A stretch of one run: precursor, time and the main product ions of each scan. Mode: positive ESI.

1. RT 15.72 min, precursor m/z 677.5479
VERY STRONG | 184.0748
MEDIUM | 185.0034	658.5704
WEAK | 659.5748

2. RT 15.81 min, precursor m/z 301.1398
VERY STRONG | 245.1689
STRONG | 283.2618	241.0883	240.2022
MEDIUM | 171.0638	219.0119	282.2782	255.1723	217.0834	136.9223	233.1474	189.1840	187.9371
WEAK | 230.1335	258.0081	228.2025	284.2194	199.1673	254.3183	257.0412	112.0345	244.1720	242.9654	239.0646	150.9294	237.1650	113.0856	146.1720	193.1130	259.0814	184.1944

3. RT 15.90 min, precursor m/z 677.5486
VERY STRONG | 184.0732
MEDIUM | 185.0766	186.0774

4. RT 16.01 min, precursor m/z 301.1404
VERY STRONG | 283.1602	245.1871
STRONG | 240.1359	284.2250	241.2819	272.3247
MEDIUM | 171.0020	260.0484	199.0577	259.1901	282.2120	242.1182	271.0133	274.1853	169.1243	106.1463	277.2094
WEAK | 176.1612	255.7626	255.1124	243.1612	239.1653	195.1582	175.0424	187.2169	123.1302	95.0159	218.7644	91.0318

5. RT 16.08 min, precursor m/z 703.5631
VERY STRONG | 184.0894
MEDIUM | 184.9624	684.5609
WEAK | 685.5496

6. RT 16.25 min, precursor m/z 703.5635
VERY STRONG | 184.0481
MEDIUM | 185.0255	684.5739
WEAK | 685.5905	186.1351

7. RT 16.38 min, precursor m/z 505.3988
VERY STRONG | 497.0116
STRONG | 487.3889	445.2572
MEDIUM | 486.4171	378.2016	493.9519	488.4076
WEAK | 496.1761	415.0399	393.1778	424.0947	329.3005	469.3063	447.1909	350.7050	353.1876	233.1064	407.4805	207.8707	271.2394	448.0475

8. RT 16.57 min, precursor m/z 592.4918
VERY STRONG | 298.3379	536.4586
MEDIUM | 574.5002	535.5165
WEAK | 265.1756	564.5303

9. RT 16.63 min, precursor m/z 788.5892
VERY STRONG | 183.9963
STRONG | 730.5027	502.2360	752.5872	771.5849	605.4719	729.2589
MEDIUM | 647.3894	753.5746	770.6296	577.5532	524.3448
WEAK | 677.3992	520.3436	756.5456	608.6317	745.3233	664.7053	754.5873	526.3014	550.1982	262.1126	674.1718	626.6812	504.3886	449.8221	610.5863	759.2589

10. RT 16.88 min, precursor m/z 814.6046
VERY STRONG | 631.4689	184.0732
STRONG | 146.9816
MEDIUM | 609.4871
WEAK | 755.4588

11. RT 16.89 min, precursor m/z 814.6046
VERY STRONG | 755.4907
MEDIUM | 756.6102	631.4707
WEAK | 796.6564	184.0394

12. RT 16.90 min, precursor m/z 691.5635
VERY STRONG | 184.0734
MEDIUM | 185.0768	186.0776

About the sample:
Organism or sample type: Homo sapiens
Method: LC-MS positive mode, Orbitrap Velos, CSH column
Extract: modified Folch chloroform/methanol
Material: plasma
Title: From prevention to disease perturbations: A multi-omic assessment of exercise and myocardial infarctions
